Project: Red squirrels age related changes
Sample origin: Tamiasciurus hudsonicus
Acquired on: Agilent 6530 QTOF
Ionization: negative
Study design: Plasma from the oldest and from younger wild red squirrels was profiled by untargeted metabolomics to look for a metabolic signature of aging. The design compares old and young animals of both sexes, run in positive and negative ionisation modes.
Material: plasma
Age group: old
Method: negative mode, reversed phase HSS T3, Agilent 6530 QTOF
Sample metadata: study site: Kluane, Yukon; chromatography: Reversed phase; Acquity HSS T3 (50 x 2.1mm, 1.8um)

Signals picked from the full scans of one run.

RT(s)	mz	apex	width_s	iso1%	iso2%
56	164.947	2.1e3	5	-	-
56	248.053	2.0e3	2	-	-
56	181.066	1.9e3	4	-	-
57	346.056	1.1e4	4	-	-
57	283.051	3.4e3	4	-	-
57	163.059	2.3e3	10	-	-
57	341.029	2.2e3	8	-	-
57	404.015	1.8e3	4	-	-
57	280.043	2.8e3	5	-	-
58	158.045	8.5e3	4	-	-
58	227.015	5.4e3	4	-	-
58	71.014	4.9e3	3	-	-
58	238.032	3.5e3	8	-	-
58	131.036	2.5e3	12	-	-
58	335.104	2.0e3	5	-	-
58	149.041	1.9e3	5	-	-
58	402.113	1.8e3	4	-	-
58	160.061	8.9e3	6	-	-
58	190.047	8.1e3	4	-	-
58	159.032	3.7e3	7	-	-
58	238.029	3.6e3	6	-	-
58	171.023	3.0e3	4	-	-
58	172.962	2.8e3	2	-	-
58	138.019	2.3e3	4	-	-
59	175.025	8.1e3	7	-	-
59	210.016	4.5e3	3	-	-
59	328.965	3.4e3	3	-	-
59	379.963	1.8e3	8	-	-
59	174.039	9.7e3	3	-	-
59	126.998	8.0e3	5	-	-
59	313.051	7.3e3	3	-	-
59	186.045	6.3e3	4	-	-
59	333.093	5.8e3	6	22	-
59	292.080	3.8e3	9	-	-
59	127.038	3.3e3	5	-	-
59	444.998	2.7e3	3	-	-
59	221.015	2.1e3	3	-	-
59	209.142	2.0e3	3	-	-
59	350.040	2.0e3	8	-	-
60	146.046	3.7e3	3	-	-
60	263.034	3.2e3	5	-	-
60	383.122	2.4e3	8	-	-
60	251.073	2.1e3	6	-	-
60	379.088	1.8e3	8	-	-
61	130.051	7.8e3	4	-	-
61	335.049	6.2e3	3	-	-
61	286.969	4.2e3	3	-	-
61	416.058	2.2e3	6	-	-
62	264.989	7.9e3	5	-	-
62	381.029	7.0e3	3	17	-
62	359.049	6.9e3	3	17	22
63	448.993	6.4e3	6	18	-
63	137.003	2.5e3	2	-	-
63	666.908	2.2e3	4	23	25
63	568.942	1.7e3	4	30	-
63	389.106	1.7e3	9	-	-
63	619.037	1.1e4	3	26	-
63	270.961	7.3e3	5	9	32
63	641.019	6.2e3	4	21	-
63	430.919	5.8e3	5	-	-
63	169.047	5.8e3	4	-	-
63	546.960	5.6e3	5	16	14
63	738.989	3.5e3	4	-	-
63	760.969	3.4e3	4	23	-
63	644.926	3.2e3	5	-	-
63	150.933	2.2e3	3	-	-
63	421.000	2.1e3	3	23	-
63	663.002	2.1e3	4	-	-
63	435.958	1.9e3	4	-	-
63	855.028	1.8e3	3	-	-
63	152.931	1.6e3	3	-	-
64	213.002	6.5e3	4	-	-
64	644.930	3.1e3	5	-	-
64	118.942	2.7e3	4	-	-
64	332.952	9.4e3	7	-	-
64	354.934	2.4e3	8	-	-
64	452.902	1.9e3	8	-	-
64	481.081	1.7e3	5	-	-
65	129.020	7.0e3	10	-	-
66	331.029	1.1e4	3	13	-
66	353.011	2.6e3	3	-	-
66	374.992	1.8e3	4	-	-
66	229.033	7.0e3	5	-	-
66	99.009	2.7e3	4	-	-
66	139.002	2.1e3	4	-	-
67	216.909	5.6e3	26	-	-
67	258.951	4.3e3	5	-	-
67	385.101	2.5e3	3	-	-
67	196.959	2.4e3	5	-	-
67	277.861	2.4e3	4	-	-
67	279.859	2.3e3	4	-	-
67	280.932	1.7e3	4	-	-
67	171.009	4.8e3	5	9	-
67	185.007	4.2e3	5	-	-
67	407.082	2.1e3	4	-	-
67	342.058	2.0e3	4	-	-
67	341.033	1.7e3	4	-	-
68	142.051	2.3e3	7	-	-
69	197.808	7.4e3	10	-	-
69	280.044	2.6e3	3	-	-
69	248.056	3.9e3	3	-	-
70	199.804	3.8e3	10	-	-
70	162.838	2.4e3	12	-	-
70	160.841	2.2e3	12	-	-
70	167.006	3.1e3	3	-	-
71	205.035	9.7e3	5	-	-
71	195.811	6.1e3	11	-	-
71	164.947	5.0e3	12	-	-
71	213.889	2.3e3	11	-	-
72	137.035	2.4e3	8	-	-
72	389.103	2.5e3	4	-	-
72	270.972	2.4e3	6	-	-
73	288.878	3.0e3	6	-	-
73	247.984	9.1e3	5	-	-
73	196.022	4.2e3	6	-	-
73	290.876	3.4e3	5	-	-
73	187.992	2.6e3	4	-	-
73	331.089	2.1e3	6	21	-
73	305.941	1.7e3	8	-	-
74	129.030	8.0e3	3	-	-
74	185.993	7.4e3	5	-	-
74	372.104	5.8e3	5	18	-
74	308.097	5.1e3	5	21	-
74	240.042	3.2e3	4	-	-
74	164.011	2.9e3	5	-	-
74	257.076	2.4e3	5	-	-
74	396.115	7.1e3	5	18	-
74	418.097	2.7e3	5	-	-
75	248.053	6.7e3	13	-	-
76	389.109	2.8e3	10	-	-
76	130.050	1.1e4	7	-	-
76	248.993	3.3e3	8	-	-
76	249.052	1.9e3	10	-	-
76	71.014	1.7e3	6	-	-
77	174.076	2.3e3	9	-	-
77	193.019	1.9e3	14	-	-
77	219.017	1.6e3	7	-	-
77	270.975	3.5e3	6	-	-
78	118.942	2.9e3	5	-	-
78	125.021	2.8e3	6	-	-
78	160.060	5.2e3	6	-	-
78	159.029	3.6e3	7	-	-
78	111.015	3.1e3	4	-	-
78	419.108	2.4e3	4	29	-
78	221.008	2.0e3	8	-	-
78	155.014	2.0e3	12	-	-
78	190.070	1.8e3	4	-	-
79	289.065	6.1e3	7	-	-
79	202.050	2.2e3	3	-	-
79	395.094	1.9e3	8	41	-
80	324.072	1.1e4	7	-	-
80	300.015	6.5e3	12	-	-
80	183.062	3.9e3	3	-	-
80	528.089	2.1e3	9	-	-
80	357.977	2.0e3	15	27	48
80	405.108	1.9e3	3	-	-
80	590.079	1.9e3	5	30	-
80	238.025	8.6e3	9	-	-
80	188.055	6.3e3	4	-	-
80	360.129	4.1e3	9	-	-
80	470.129	3.7e3	7	29	-
80	441.084	3.6e3	7	32	37
80	240.023	3.4e3	7	-	-
80	218.041	2.6e3	7	-	-
80	203.056	2.4e3	11	-	-
80	139.013	2.4e3	6	-	-
81	285.062	9.8e3	5	16	-
81	306.084	6.6e3	3	-	-
81	216.042	6.3e3	9	-	-
81	236.968	6.0e3	5	-	-
81	175.022	4.2e3	4	-	-
81	320.074	4.1e3	4	-	-
81	342.056	3.7e3	2	-	-
81	207.081	2.1e3	4	-	-
81	503.072	1.9e3	6	46	-
81	586.176	1.8e3	4	-	-
81	73.030	7.6e3	5	-	-
81	385.101	7.1e3	5	-	-
81	174.977	5.6e3	4	-	-
81	407.083	5.6e3	5	-	-
81	257.030	4.2e3	3	-	-
81	435.124	2.9e3	7	-	-
81	176.974	2.1e3	4	-	-
82	222.989	5.2e3	17	-	-
82	99.008	1.8e3	5	-	-
82	361.090	6.0e3	4	-	-
83	136.992	4.3e3	5	-	-
83	163.000	1.9e3	2	-	-
83	347.109	8.8e3	6	18	-
83	341.029	6.2e3	7	-	-
83	511.142	4.7e3	6	26	-
83	175.060	3.1e3	19	-	-
84	177.075	3.5e3	12	-	-
84	216.909	3.4e3	11	-	-
84	405.115	3.0e3	3	-	-
84	611.145	8.7e3	4	29	17
84	260.025	3.6e3	5	-	-
84	633.128	3.4e3	4	25	15
84	190.056	2.3e3	3	-	-
84	655.105	2.3e3	9	30	19
